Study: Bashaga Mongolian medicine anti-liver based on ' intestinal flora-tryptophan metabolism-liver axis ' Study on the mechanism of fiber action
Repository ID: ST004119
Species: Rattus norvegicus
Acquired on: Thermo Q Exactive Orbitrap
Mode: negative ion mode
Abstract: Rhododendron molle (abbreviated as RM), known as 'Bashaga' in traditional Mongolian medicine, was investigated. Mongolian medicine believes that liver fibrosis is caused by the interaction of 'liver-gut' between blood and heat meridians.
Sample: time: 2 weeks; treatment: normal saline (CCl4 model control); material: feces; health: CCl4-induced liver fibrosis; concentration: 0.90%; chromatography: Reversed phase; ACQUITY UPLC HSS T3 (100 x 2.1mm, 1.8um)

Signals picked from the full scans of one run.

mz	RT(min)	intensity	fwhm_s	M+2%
503.918	1.02	1.1e6	8	-
146.960	1.02	9.4e5	14	-
276.954	1.02	9.3e5	10	-
263.952	1.02	9.1e5	8	-
427.920	1.02	8.6e5	8	-
360.942	1.02	7.0e5	8	-
428.916	1.02	6.7e5	8	-
390.933	1.02	6.6e5	8	-
359.945	1.02	6.4e5	8	-
270.943	1.02	5.0e5	8	-
244.964	1.06	7.4e6	10	27
114.988	1.06	1.4e6	12	14
304.915	1.06	7.4e5	8	-
272.944	1.06	4.0e5	8	-
158.978	1.09	1.9e7	12	14
115.919	1.09	5.7e6	6	-
159.978	1.09	2.3e6	12	3
132.922	1.09	2.0e6	6	-
340.946	1.09	1.8e6	10	-
116.920	1.09	6.4e5	10	-
173.925	1.09	5.4e5	15	-
100.932	1.09	4.9e5	10	-
226.966	1.13	8.6e6	8	13
294.953	1.13	4.1e6	6	-
378.915	1.13	3.8e6	6	-
394.889	1.13	3.7e6	6	-
310.927	1.13	3.5e6	6	-
242.939	1.13	2.0e6	6	-
362.941	1.13	2.0e6	10	-
326.901	1.13	1.6e6	6	-
396.886	1.13	9.4e5	6	-
235.926	1.13	9.3e5	13	-
312.925	1.13	7.1e5	6	-
446.903	1.13	7.0e5	6	-
492.896	1.13	6.0e5	8	-
508.870	1.13	5.8e5	12	-
244.938	1.13	5.0e5	6	-
411.880	1.13	4.6e5	9	-
524.846	1.13	3.9e5	8	-
112.984	1.16	6.8e6	9	-
